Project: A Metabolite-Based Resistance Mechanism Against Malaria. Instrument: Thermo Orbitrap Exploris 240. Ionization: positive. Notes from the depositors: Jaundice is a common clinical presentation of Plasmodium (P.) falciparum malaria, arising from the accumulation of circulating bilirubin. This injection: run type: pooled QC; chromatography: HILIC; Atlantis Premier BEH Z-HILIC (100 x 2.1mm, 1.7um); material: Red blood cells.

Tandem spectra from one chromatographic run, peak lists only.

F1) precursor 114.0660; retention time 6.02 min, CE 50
strong (>30%): 44.0494 114.0664
medium (5-30%): 53.0376 85.0567

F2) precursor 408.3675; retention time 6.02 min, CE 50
strong (>30%): 70.1283 75.7035 76.6306 127.9186 163.3610 169.2888 361.8875

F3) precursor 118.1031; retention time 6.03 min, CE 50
strong (>30%): 58.0650 59.0728

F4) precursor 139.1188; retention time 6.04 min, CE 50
strong (>30%): 92.1101
medium (5-30%): 98.0963 121.0396

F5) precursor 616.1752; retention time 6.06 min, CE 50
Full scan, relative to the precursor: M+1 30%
strong (>30%): 497.1427 498.1512 557.1639 616.1762
medium (5-30%): 482.1220 483.1310
weak (<5%): 103.9549 167.2118 229.0706 452.0933

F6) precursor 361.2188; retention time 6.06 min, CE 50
strong (>30%): 84.0442 114.1472 191.1585 286.0870

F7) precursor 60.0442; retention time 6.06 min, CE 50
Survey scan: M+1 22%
strong (>30%): 43.0178 60.0443
weak (<5%): 42.0339

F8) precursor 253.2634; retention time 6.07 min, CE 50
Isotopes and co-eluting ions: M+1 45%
strong (>30%): 253.2628
medium (5-30%): 51.2604 102.4573 138.8171 142.4086 228.4273

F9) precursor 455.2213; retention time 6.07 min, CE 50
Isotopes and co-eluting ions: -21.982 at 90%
strong (>30%): 63.9638 140.0684 207.9635 374.7146

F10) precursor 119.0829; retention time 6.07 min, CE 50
strong (>30%): 58.0651 59.0685 59.0729 60.0762
medium (5-30%): 60.0704

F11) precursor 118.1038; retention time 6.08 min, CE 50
strong (>30%): 58.0651 59.0729

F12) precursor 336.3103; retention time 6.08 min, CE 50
strong (>30%): 82.4686 107.6289 159.4163

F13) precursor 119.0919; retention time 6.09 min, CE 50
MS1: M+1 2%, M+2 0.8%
strong (>30%): 119.0898
medium (5-30%): 59.0685 59.0729 60.0762
weak (<5%): 58.0650

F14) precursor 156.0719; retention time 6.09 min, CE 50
strong (>30%): 60.0566 63.0172 109.0631
medium (5-30%): 63.0137 74.0964 91.0398 110.9024 112.0523 130.0636 138.0485

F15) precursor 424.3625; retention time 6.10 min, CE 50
strong (>30%): 92.1803 93.4210 114.0872 116.4729 183.8548

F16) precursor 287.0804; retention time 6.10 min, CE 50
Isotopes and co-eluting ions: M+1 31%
strong (>30%): 63.9991 86.4751 94.6596 97.0047 177.0677
medium (5-30%): 73.4874

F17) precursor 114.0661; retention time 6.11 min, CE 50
strong (>30%): 44.0494 114.0663
medium (5-30%): 40.0489 61.9104

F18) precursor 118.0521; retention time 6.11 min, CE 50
strong (>30%): 58.0650 59.0729

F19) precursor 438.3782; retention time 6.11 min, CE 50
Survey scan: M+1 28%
strong (>30%): 52.0617 61.9472 89.0597 171.8644 221.9875

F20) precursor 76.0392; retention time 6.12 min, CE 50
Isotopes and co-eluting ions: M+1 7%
strong (>30%): 76.0752

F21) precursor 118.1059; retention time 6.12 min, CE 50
strong (>30%): 58.0650 59.0729

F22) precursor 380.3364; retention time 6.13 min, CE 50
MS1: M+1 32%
strong (>30%): 54.0958 55.0482 91.1982 299.8342

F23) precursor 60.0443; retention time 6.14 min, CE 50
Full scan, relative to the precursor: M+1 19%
strong (>30%): 43.0178 60.0443
medium (5-30%): 43.0290
weak (<5%): 42.0338

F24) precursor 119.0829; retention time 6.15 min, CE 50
strong (>30%): 58.0650 59.0685 59.0729 60.0762
medium (5-30%): 60.0704

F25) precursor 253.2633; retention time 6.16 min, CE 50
strong (>30%): 253.2637

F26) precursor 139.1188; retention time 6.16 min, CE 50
strong (>30%): 92.1099 139.1228
medium (5-30%): 107.8921 111.0910 121.0397

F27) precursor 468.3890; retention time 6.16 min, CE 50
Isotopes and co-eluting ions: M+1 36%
strong (>30%): 89.0595 94.0272 172.9261 207.0127

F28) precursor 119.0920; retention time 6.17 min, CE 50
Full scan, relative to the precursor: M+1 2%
strong (>30%): 119.0897
medium (5-30%): 59.0685 59.0729 60.0762
weak (<5%): 58.0650 60.0704

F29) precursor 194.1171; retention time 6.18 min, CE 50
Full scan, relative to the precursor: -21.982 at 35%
strong (>30%): 135.0441 194.1174
medium (5-30%): 58.0651 107.0494

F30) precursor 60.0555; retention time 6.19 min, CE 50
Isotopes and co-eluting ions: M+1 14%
strong (>30%): 60.0555
medium (5-30%): 43.0177 43.0290

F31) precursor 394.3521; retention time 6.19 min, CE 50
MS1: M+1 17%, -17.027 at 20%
strong (>30%): 50.0413 52.8526 63.3101 63.7154 64.3805 66.9373 134.0956 141.5135

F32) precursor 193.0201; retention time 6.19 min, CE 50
strong (>30%): 46.3409 50.5873 53.3432 62.2097 84.6805 105.4930 114.8047 119.9915 193.0201

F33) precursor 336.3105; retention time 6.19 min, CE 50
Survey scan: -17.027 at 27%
strong (>30%): 52.8719 55.6401 56.9423 59.6538 73.7941 104.5463 264.7324 304.9663

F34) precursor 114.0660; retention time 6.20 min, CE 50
strong (>30%): 44.0495 114.0660

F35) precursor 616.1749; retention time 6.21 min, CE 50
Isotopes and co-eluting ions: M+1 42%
strong (>30%): 497.1414 498.1507 557.1627 616.1745
medium (5-30%): 468.1046 482.1185 483.1276
weak (<5%): 260.8271 399.9312

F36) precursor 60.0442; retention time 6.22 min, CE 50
strong (>30%): 43.0178 43.0290 60.0443

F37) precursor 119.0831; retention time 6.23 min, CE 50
strong (>30%): 58.0651 59.0685 59.0729 60.0762
medium (5-30%): 60.0700 78.0731

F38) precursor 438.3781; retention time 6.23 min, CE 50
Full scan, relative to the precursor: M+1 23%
strong (>30%): 54.8066 70.6355 82.4659 89.0595 93.4780 108.9876 113.4077 137.8706

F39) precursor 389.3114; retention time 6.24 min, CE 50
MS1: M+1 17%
strong (>30%): 60.0556 65.0347 84.9004 269.1834 336.8646

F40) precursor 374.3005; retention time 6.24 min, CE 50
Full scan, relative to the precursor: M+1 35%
strong (>30%): 152.0197 276.6948

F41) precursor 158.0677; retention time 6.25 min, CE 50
strong (>30%): 60.0566 65.0130 153.1816
medium (5-30%): 129.9821

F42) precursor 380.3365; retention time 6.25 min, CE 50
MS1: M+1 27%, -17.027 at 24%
strong (>30%): 56.6044 91.2032 94.8477 100.8483 168.2312 186.4250

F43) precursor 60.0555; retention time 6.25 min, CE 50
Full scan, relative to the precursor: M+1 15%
strong (>30%): 41.8279 44.0213 44.0260 44.0323 44.0646 50.2981 57.2742 57.4768

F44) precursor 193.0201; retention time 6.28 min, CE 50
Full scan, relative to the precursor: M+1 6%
strong (>30%): 119.9916 193.0207
medium (5-30%): 113.5478 125.5034

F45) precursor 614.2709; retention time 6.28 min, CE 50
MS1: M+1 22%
strong (>30%): 473.0548 495.1502 496.1531 555.1669

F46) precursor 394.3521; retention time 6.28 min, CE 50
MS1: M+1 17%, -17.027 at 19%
strong (>30%): 61.9116 64.3313 328.3520

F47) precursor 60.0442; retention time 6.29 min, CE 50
strong (>30%): 43.0178 43.0290 60.0444

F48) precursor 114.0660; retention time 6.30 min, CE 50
strong (>30%): 44.0494 114.0665
medium (5-30%): 42.0130 82.0103

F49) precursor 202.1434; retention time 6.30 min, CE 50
strong (>30%): 58.0651 65.0181 138.0150 202.1440

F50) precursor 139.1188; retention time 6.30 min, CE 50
strong (>30%): 139.1228
medium (5-30%): 67.9312 92.1102 95.0685 98.0966 121.0398

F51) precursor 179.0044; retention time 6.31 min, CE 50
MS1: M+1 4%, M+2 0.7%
strong (>30%): 119.9913 179.0046
medium (5-30%): 104.9678 136.9939 160.9934

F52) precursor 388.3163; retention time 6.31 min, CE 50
strong (>30%): 89.0601 111.9264 179.6016

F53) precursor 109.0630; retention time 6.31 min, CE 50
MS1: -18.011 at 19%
strong (>30%): 60.0565 63.0172
medium (5-30%): 46.1862 52.3097 79.7546 100.5048

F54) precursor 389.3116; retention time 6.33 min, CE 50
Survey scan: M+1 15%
strong (>30%): 51.8769 60.0558 74.8242 79.2501 79.4773 97.7078 112.5307 252.3080

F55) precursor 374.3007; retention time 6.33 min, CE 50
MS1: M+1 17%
strong (>30%): 83.1680 133.4018 221.9593 228.4228

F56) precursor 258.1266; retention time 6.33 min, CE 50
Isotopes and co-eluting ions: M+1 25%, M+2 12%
strong (>30%): 65.9280 112.1436 141.0482 227.2837

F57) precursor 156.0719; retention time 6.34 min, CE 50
strong (>30%): 60.0565 63.0173 109.0632 138.0486
medium (5-30%): 77.0273 78.0672 91.0397 107.0657 156.0723
weak (<5%): 111.0914

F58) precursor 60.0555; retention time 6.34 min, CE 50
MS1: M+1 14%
strong (>30%): 60.0555
medium (5-30%): 43.0178 43.0290
weak (<5%): 42.0338

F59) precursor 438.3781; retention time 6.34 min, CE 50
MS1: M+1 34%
strong (>30%): 50.9700 53.5611 70.3422 80.2034 89.0597 109.5460 134.2645 161.8699 351.4443

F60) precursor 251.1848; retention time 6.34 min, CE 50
strong (>30%): 59.0491 70.0652 152.0376 179.0487 180.0338 223.0744
medium (5-30%): 77.0339 77.1103

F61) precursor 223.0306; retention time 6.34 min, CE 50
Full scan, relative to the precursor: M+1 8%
strong (>30%): 163.0103 223.0311
medium (5-30%): 119.9915 197.9615

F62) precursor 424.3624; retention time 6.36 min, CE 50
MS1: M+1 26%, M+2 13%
strong (>30%): 102.9797 233.1704 382.8351 386.2020

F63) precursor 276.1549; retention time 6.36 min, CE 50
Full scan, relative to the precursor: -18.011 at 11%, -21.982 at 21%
strong (>30%): 57.4129 66.4145 77.9682 142.4354 175.2899 181.5680

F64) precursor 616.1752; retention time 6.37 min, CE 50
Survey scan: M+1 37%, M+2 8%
strong (>30%): 497.1420 498.1506 557.1629 616.1741
medium (5-30%): 482.1194 483.1262 496.1345 582.5739
weak (<5%): 274.2893 277.8043

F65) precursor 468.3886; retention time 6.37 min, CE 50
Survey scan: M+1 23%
strong (>30%): 87.9682 89.0599 166.0859 248.0112 327.0009

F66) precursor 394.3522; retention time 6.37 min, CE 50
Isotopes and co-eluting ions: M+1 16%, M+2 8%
strong (>30%): 64.5950 156.7041 174.7419

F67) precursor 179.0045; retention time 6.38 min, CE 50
strong (>30%): 119.9914 179.0050
medium (5-30%): 45.6054 54.5325 60.2530 61.5348 116.0777 126.2241

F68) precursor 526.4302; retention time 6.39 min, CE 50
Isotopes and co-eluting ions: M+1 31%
strong (>30%): 57.4099 59.5125 68.4229 83.3632 89.0595 111.8024 122.1008 173.2505 177.3446

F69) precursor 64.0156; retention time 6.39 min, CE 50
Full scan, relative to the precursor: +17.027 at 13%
strong (>30%): 58.2017

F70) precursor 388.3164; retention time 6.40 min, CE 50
strong (>30%): 51.2426 51.9370 53.8522 91.9839 94.2252 101.5067

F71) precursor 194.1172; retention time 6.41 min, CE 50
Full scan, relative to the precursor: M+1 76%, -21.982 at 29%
strong (>30%): 58.0650 135.0439 194.1175
medium (5-30%): 107.0493 165.0528

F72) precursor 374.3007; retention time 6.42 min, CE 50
strong (>30%): 130.9283 150.1763 163.0655 262.9747

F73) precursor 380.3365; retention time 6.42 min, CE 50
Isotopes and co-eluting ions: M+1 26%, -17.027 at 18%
strong (>30%): 50.0389 68.8768 71.0351 71.9108 82.5211 121.4945 275.6760

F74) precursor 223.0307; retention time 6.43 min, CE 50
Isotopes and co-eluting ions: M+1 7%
strong (>30%): 119.9918 163.0094 223.0302
medium (5-30%): 191.0052

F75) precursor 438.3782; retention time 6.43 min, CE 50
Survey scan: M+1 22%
strong (>30%): 50.5333 53.9637 335.2234 348.0246

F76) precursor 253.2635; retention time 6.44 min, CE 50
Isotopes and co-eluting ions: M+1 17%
strong (>30%): 253.2643
medium (5-30%): 95.0361 120.0305 204.8223

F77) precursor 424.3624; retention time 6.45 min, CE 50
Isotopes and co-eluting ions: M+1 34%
strong (>30%): 54.2302 70.6427 77.6059 125.0622 193.8100 329.4340

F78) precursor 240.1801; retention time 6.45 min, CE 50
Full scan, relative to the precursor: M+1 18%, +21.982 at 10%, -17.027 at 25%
strong (>30%): 58.0650 69.4953 83.1962 94.9809 191.2850

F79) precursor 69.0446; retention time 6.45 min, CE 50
strong (>30%): 69.0447

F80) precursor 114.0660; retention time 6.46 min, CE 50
strong (>30%): 44.0494 114.0665
medium (5-30%): 72.0807

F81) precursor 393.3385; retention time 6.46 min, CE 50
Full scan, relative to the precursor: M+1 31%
strong (>30%): 251.1669 322.2534
medium (5-30%): 59.9147 64.0425

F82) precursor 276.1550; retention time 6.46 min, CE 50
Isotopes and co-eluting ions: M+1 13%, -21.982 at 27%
strong (>30%): 51.2516 60.9151 66.0111 77.8649 85.8258 94.1696 99.9137 114.5715 187.5932

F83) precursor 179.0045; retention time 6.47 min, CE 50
strong (>30%): 61.1217 101.5105 120.9788 128.3069 131.1516 179.0042

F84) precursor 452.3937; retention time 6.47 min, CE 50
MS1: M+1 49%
strong (>30%): 50.6760 51.5679 52.3592 62.8669 129.4429 135.1794 198.0812 352.2033

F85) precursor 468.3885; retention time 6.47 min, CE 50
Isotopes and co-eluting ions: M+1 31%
strong (>30%): 74.2073 80.7858 90.5656 116.3631 142.2048 214.7266 221.3505 244.1604 298.2746 314.3098

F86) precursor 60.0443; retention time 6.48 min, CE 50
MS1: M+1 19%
strong (>30%): 43.0178 60.0443
weak (<5%): 42.0338

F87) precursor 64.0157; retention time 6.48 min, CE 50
strong (>30%): 44.7420

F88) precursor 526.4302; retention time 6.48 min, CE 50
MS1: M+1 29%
strong (>30%): 135.6255 155.9553 264.3391

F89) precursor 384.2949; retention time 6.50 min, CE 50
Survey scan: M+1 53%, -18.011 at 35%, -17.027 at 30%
strong (>30%): 52.9936 98.0502 137.9645 184.9742 197.8625 307.2689 336.3113 341.7704

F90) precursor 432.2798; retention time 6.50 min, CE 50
strong (>30%): 50.8694 64.9328 66.1828 89.0596 92.3980 142.9073 175.7385

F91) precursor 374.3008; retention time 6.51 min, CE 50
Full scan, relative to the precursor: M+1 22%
strong (>30%): 72.1666 78.0675 184.5013

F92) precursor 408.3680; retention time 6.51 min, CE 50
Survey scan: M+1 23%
strong (>30%): 87.0245 96.9814 147.0609 229.0670 343.8080 359.1702 366.7754

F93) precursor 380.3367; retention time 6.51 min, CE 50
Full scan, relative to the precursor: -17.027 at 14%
strong (>30%): 52.4650 80.7788 195.1765 214.9532 345.2182

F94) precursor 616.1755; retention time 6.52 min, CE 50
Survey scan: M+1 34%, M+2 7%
strong (>30%): 497.1427 498.1494 557.1616 616.1751
medium (5-30%): 137.9768 392.3789 482.1193 483.1288

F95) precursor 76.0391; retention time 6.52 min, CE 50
strong (>30%): 46.1796 76.0393

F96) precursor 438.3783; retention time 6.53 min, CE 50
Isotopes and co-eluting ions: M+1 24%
strong (>30%): 89.0595 97.0416 104.5294 368.4616 434.8660

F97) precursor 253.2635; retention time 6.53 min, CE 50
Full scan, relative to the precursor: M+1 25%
strong (>30%): 253.2647
medium (5-30%): 85.0760 125.1412 151.9209 184.1649 239.7475

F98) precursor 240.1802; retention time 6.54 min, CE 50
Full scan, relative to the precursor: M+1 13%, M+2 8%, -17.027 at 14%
strong (>30%): 58.0654 58.7663 70.5125 84.8719 90.2436 107.3417 108.0942 151.4600 180.7275

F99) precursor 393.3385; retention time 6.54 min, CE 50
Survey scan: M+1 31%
strong (>30%): 322.2524
medium (5-30%): 137.1499 251.1676 258.0923 288.0694 323.8172

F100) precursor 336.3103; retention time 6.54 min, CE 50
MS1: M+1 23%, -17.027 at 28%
strong (>30%): 57.2408 94.9687 98.4348 125.9363

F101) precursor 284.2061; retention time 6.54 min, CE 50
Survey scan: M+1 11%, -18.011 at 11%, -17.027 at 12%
strong (>30%): 57.9557 71.9734 116.0957 117.9073 123.9115 125.1690 165.7960 183.9786 227.1824 228.1007

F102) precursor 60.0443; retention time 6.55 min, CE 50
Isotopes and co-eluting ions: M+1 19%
strong (>30%): 43.0178 60.0443
weak (<5%): 42.0338

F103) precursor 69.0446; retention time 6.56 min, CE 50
strong (>30%): 69.0447
medium (5-30%): 43.3827 56.4800

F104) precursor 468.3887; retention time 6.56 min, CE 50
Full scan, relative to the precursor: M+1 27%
strong (>30%): 80.8854 89.0607 145.8674 354.3237 361.6729 452.9631

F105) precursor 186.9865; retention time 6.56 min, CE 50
strong (>30%): 118.9675 119.9754
medium (5-30%): 44.4034 81.8394 119.6185

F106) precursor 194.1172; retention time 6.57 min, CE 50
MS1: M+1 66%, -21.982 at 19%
strong (>30%): 58.0651 135.0441 194.1176
medium (5-30%): 107.0487

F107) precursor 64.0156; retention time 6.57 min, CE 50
strong (>30%): 40.1432 50.1404

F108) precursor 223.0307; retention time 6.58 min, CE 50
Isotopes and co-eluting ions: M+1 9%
strong (>30%): 163.0095 223.0310
medium (5-30%): 113.0123 119.9917 191.0060

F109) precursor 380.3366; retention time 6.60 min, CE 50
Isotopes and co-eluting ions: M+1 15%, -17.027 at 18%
strong (>30%): 83.5754 89.0597 197.0493

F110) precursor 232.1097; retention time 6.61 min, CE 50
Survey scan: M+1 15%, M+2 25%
strong (>30%): 232.1097
medium (5-30%): 91.7069 111.9191 126.5047 128.2786

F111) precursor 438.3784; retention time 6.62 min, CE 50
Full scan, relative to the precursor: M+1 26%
strong (>30%): 63.4161 96.4648 107.5855 125.0320 203.3866 401.7149

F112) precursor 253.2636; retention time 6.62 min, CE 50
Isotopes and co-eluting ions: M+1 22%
strong (>30%): 253.2645
medium (5-30%): 66.2714 67.1855 87.2791 92.6907 94.4122 94.9966 124.2963 140.9614

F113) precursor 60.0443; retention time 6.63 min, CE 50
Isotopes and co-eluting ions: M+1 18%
strong (>30%): 43.0178 60.0443
weak (<5%): 42.0337

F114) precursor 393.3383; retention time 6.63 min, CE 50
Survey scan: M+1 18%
strong (>30%): 322.2537
medium (5-30%): 53.1994 64.0530 130.4499 251.1682

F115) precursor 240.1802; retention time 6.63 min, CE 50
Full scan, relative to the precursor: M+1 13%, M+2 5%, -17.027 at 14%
strong (>30%): 52.4677 58.5465 60.0494 76.7636 79.4781 87.6319 90.6151 118.8536 122.3380

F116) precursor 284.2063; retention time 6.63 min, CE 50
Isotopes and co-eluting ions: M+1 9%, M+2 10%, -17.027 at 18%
strong (>30%): 52.3192 55.6295 58.0162 76.2168 77.9168 107.7828 130.5639 189.8354 228.4203

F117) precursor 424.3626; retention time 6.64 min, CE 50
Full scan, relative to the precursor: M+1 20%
strong (>30%): 62.7087 70.2092 74.7373 89.0595 134.5814 229.7066

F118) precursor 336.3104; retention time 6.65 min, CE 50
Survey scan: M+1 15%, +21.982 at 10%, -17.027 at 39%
strong (>30%): 58.0269 63.3473 67.0139 158.6604
